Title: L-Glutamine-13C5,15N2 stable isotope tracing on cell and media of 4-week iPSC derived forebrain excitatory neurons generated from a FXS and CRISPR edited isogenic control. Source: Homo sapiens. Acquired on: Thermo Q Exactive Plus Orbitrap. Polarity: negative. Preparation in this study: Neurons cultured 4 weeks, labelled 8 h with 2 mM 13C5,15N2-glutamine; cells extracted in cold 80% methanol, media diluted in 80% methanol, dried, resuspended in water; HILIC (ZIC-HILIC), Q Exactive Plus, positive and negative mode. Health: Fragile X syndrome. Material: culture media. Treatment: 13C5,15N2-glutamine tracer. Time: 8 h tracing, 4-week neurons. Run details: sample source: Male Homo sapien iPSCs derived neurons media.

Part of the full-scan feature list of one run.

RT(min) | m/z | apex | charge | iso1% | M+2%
4.92 | 224.094 | 2.8e5 | - | - | -
4.92 | 117.045 | 2.8e5 | - | - | -
4.92 | 226.073 | 2.8e5 | - | - | -
4.92 | 217.073 | 2.7e5 | - | - | -
4.92 | 242.105 | 2.7e5 | - | - | -
4.92 | 251.105 | 2.7e5 | - | - | -
4.92 | 215.093 | 2.7e5 | - | - | -
4.92 | 93.045 | 2.6e5 | - | - | -
4.92 | 187.073 | 2.6e5 | - | - | -
4.92 | 212.057 | 2.6e5 | - | - | -
4.92 | 201.089 | 2.6e5 | - | - | -
4.92 | 267.100 | 2.5e5 | - | - | -
4.92 | 227.105 | 2.5e5 | - | - | -
4.92 | 119.035 | 2.5e5 | - | - | -
4.92 | 218.068 | 2.4e5 | - | - | -
4.92 | 136.014 | 2.4e5 | - | - | -
4.92 | 213.078 | 2.4e5 | - | - | -
4.92 | 207.088 | 2.4e5 | - | - | -
4.92 | 232.084 | 2.4e5 | - | - | -
4.92 | 146.046 | 2.4e5 | - | - | -
4.92 | 149.082 | 2.4e5 | - | - | -
4.92 | 100.003 | 2.3e5 | - | - | -
4.92 | 144.019 | 2.2e5 | - | - | -
4.92 | 190.062 | 2.2e5 | - | - | -
4.92 | 252.100 | 2.2e5 | - | - | -
4.92 | 108.032 | 2.2e5 | - | - | -
4.92 | 168.041 | 2.2e5 | - | - | -
4.92 | 189.041 | 2.1e5 | - | - | -
4.92 | 178.073 | 2.1e5 | - | - | -
4.92 | 266.116 | 2.1e5 | - | - | -
4.92 | 197.083 | 2.1e5 | - | - | -
4.92 | 269.116 | 2.0e5 | - | - | -
4.92 | 230.068 | 2.0e5 | - | - | -
4.92 | 222.078 | 1.9e5 | - | - | -
4.92 | 137.054 | 1.9e5 | - | - | -
4.92 | 253.084 | 1.9e5 | - | - | -
4.92 | 126.019 | 1.9e5 | - | - | -
4.92 | 139.014 | 1.8e5 | - | - | -
4.92 | 257.116 | 1.8e5 | - | - | -
4.92 | 264.101 | 1.8e5 | - | - | -
4.92 | 206.068 | 1.7e5 | - | - | -
4.92 | 249.089 | 1.7e5 | - | - | -
4.92 | 96.044 | 1.7e5 | - | - | -
4.92 | 125.071 | 1.7e5 | - | - | -
4.92 | 167.057 | 1.7e5 | - | - | -
4.92 | 215.068 | 1.7e5 | - | - | -
4.92 | 217.084 | 1.6e5 | - | - | -
4.92 | 227.068 | 1.6e5 | - | - | -
4.92 | 220.084 | 1.6e5 | - | - | -
4.92 | 244.084 | 1.6e5 | - | - | -
4.92 | 170.072 | 1.6e5 | - | - | -
4.92 | 282.111 | 1.6e5 | - | - | -
4.92 | 168.077 | 1.6e5 | - | - | -
4.92 | 226.109 | 1.5e5 | - | - | -
4.92 | 195.067 | 1.5e5 | - | - | -
4.92 | 192.077 | 1.5e5 | - | - | -
4.92 | 234.100 | 1.5e5 | - | - | -
4.92 | 253.121 | 1.5e5 | - | - | -
4.92 | 246.100 | 1.4e5 | - | - | -
4.92 | 278.116 | 1.4e5 | - | - | -
4.92 | 231.100 | 1.4e5 | - | - | -
4.92 | 258.100 | 1.4e5 | - | - | -
4.92 | 215.057 | 1.4e5 | - | - | -
4.92 | 199.098 | 1.4e5 | - | - | -
4.92 | 294.112 | 1.3e5 | - | - | -
4.92 | 271.095 | 1.3e5 | - | - | -
4.92 | 231.088 | 1.3e5 | - | - | -
4.92 | 296.127 | 1.2e5 | - | - | -
4.92 | 285.111 | 1.2e5 | - | - | -
4.92 | 242.068 | 1.2e5 | - | - | -
4.92 | 239.069 | 1.2e5 | - | - | -
4.92 | 268.095 | 1.2e5 | - | - | -
4.92 | 181.072 | 1.2e5 | - | - | -
4.92 | 254.105 | 1.1e5 | - | - | -
4.92 | 215.105 | 1.1e5 | - | - | -
4.92 | 259.095 | 1.1e5 | - | - | -
4.92 | 273.111 | 1.1e5 | - | - | -
4.92 | 270.111 | 1.1e5 | - | - | -
4.92 | 229.073 | 1.1e5 | - | - | -
4.92 | 227.093 | 1.1e5 | - | - | -
4.92 | 226.084 | 1.1e5 | - | - | -
4.92 | 238.073 | 1.1e5 | - | - | -
4.92 | 244.120 | 1.1e5 | - | - | -
4.92 | 281.116 | 1.1e5 | - | - | -
4.92 | 280.096 | 1.0e5 | - | - | -
4.92 | 245.116 | 1.0e5 | - | - | -
4.92 | 241.121 | 1.0e5 | - | - | -
4.92 | 257.079 | 9.9e4 | - | - | -
4.92 | 265.084 | 9.8e4 | - | - | -
4.95 | 489.035 | 1.3e5 | 1 | 23 | 14
4.97 | 117.019 | 3.4e5 | - | - | -
4.97 | 588.127 | 3.2e5 | 1 | 22 | 6
4.97 | 251.071 | 2.7e5 | - | - | -
4.99 | 96.008 | 4.4e5 | - | - | -
4.99 | 91.039 | 3.3e5 | - | - | -
4.99 | 72.992 | 2.5e5 | - | - | -
4.99 | 153.030 | 2.5e5 | - | - | -
4.99 | 126.030 | 2.1e5 | - | - | -
4.99 | 155.045 | 1.5e5 | - | - | -
4.99 | 136.990 | 1.5e5 | - | - | -
4.99 | 100.984 | 1.4e5 | - | - | -
4.99 | 110.975 | 1.2e5 | - | - | -
4.99 | 112.998 | 1.2e5 | - | - | -
4.99 | 96.968 | 1.1e5 | - | - | -
5.07 | 566.145 | 6.3e5 | 1 | 22 | -
5.07 | 117.019 | 2.6e5 | - | - | -
5.07 | 103.039 | 2.1e5 | - | - | -
5.07 | 419.043 | 1.1e5 | - | - | -
5.09 | 237.115 | 1.3e5 | - | - | -
5.09 | 237.064 | 1.2e5 | - | - | -
5.09 | 322.069 | 1.1e5 | - | - | -
5.11 | 93.045 | 1.2e5 | - | - | -
5.14 | 154.061 | 2.9e5 | - | - | -
5.14 | 241.898 | 1.4e5 | - | - | -
5.16 | 76.969 | 5.9e5 | - | - | -
5.16 | 219.077 | 1.0e5 | - | - | -
5.16 | 146.965 | 1.0e5 | - | - | -
5.18 | 209.948 | 2.2e5 | - | - | -
5.21 | 136.051 | 7.8e5 | - | - | -
5.23 | 110.071 | 2.1e5 | - | - | -
5.26 | 236.973 | 3.0e5 | - | - | -
5.28 | 79.955 | 7.8e5 | - | - | -
5.28 | 80.964 | 4.7e5 | - | - | -
5.28 | 237.118 | 2.8e5 | - | - | -
5.28 | 236.970 | 1.0e5 | - | - | -
5.28 | 228.089 | 3.4e5 | - | - | -
5.28 | 237.208 | 2.9e5 | - | - | -
5.28 | 224.094 | 2.1e5 | - | - | -
5.28 | 242.105 | 2.0e5 | - | - | -
5.28 | 278.116 | 1.2e5 | - | - | -
5.30 | 117.019 | 4.8e5 | - | - | -
5.30 | 225.089 | 4.5e5 | - | - | -
5.30 | 176.057 | 2.6e5 | - | - | -
5.30 | 241.084 | 2.5e5 | - | - | -
5.30 | 243.100 | 2.2e5 | - | - | -
5.30 | 232.084 | 2.1e5 | - | - | -
5.30 | 223.074 | 2.1e5 | - | - | -
5.30 | 212.057 | 1.7e5 | - | - | -
5.30 | 230.068 | 1.6e5 | - | - | -
5.30 | 207.088 | 1.6e5 | - | - | -
5.30 | 282.111 | 1.4e5 | - | - | -
5.30 | 155.045 | 1.3e5 | - | - | -
5.30 | 227.105 | 1.2e5 | - | - | -
5.30 | 273.111 | 1.2e5 | - | - | -
5.30 | 144.066 | 1.2e5 | - | - | -
5.30 | 222.078 | 1.1e5 | - | - | -
5.30 | 176.065 | 1.1e5 | - | - | -
5.30 | 246.099 | 1.1e5 | - | - | -
5.30 | 123.044 | 9.6e4 | - | - | -
5.33 | 115.075 | 6.3e5 | - | - | -
5.33 | 137.103 | 5.7e5 | - | - | -
5.33 | 114.018 | 5.0e5 | - | - | -
5.33 | 115.029 | 2.3e5 | - | - | -
5.33 | 125.071 | 1.6e5 | - | - | -
5.33 | 151.070 | 1.2e5 | - | - | -
5.33 | 72.008 | 1.2e5 | - | - | -
5.33 | 131.060 | 9.8e4 | - | - | -
5.33 | 239.068 | 1.0e5 | - | - | -
5.35 | 132.039 | 2.4e5 | - | - | -
5.35 | 141.030 | 1.4e5 | - | - | -
5.35 | 219.088 | 1.3e5 | - | - | -
5.35 | 126.019 | 1.3e5 | - | - | -
5.35 | 153.030 | 1.3e5 | - | - | -
5.35 | 237.048 | 1.1e5 | - | - | -
5.35 | 129.038 | 1.0e5 | - | - | -
5.35 | 158.126 | 9.6e4 | - | - | -
5.37 | 237.057 | 1.2e5 | - | - | -
5.40 | 80.964 | 5.0e5 | - | - | -
5.40 | 241.092 | 1.2e5 | - | - | -
5.40 | 237.114 | 2.5e5 | - | - | -
5.42 | 94.003 | 7.4e5 | - | - | -
5.42 | 133.040 | 6.6e5 | - | - | -
5.42 | 76.987 | 6.2e5 | - | - | -
5.42 | 119.024 | 5.9e5 | - | - | -
5.42 | 188.057 | 4.9e5 | - | - | -
5.42 | 100.998 | 3.3e5 | - | - | -
5.42 | 176.082 | 3.0e5 | - | - | -
5.42 | 135.019 | 2.8e5 | - | - | -
5.42 | 79.029 | 2.5e5 | - | - | -
5.42 | 73.016 | 2.2e5 | - | - | -
5.42 | 213.078 | 2.0e5 | - | - | -
5.42 | 147.055 | 2.0e5 | - | - | -
5.42 | 212.057 | 1.8e5 | - | - | -
5.42 | 126.030 | 1.8e5 | - | - | -
5.42 | 141.066 | 1.7e5 | - | - | -
5.42 | 133.065 | 1.6e5 | - | - | -
5.42 | 170.072 | 1.5e5 | - | - | -
5.42 | 99.055 | 1.4e5 | - | - | -
5.42 | 209.068 | 1.3e5 | - | - | -
5.42 | 213.186 | 1.1e5 | - | - | -
5.42 | 137.054 | 1.1e5 | - | - | -
5.42 | 253.121 | 9.7e4 | - | - | -
5.44 | 140.071 | 1.2e5 | - | - | -
5.45 | 237.107 | 6.2e5 | - | - | -
5.45 | 436.166 | 1.1e5 | - | - | -
5.47 | 237.058 | 2.0e5 | - | - | -
5.47 | 193.065 | 1.4e5 | - | - | -
5.47 | 713.291 | 1.3e5 | - | - | -
5.47 | 269.081 | 1.4e5 | - | - | -
5.49 | 235.076 | 7.9e5 | - | - | -
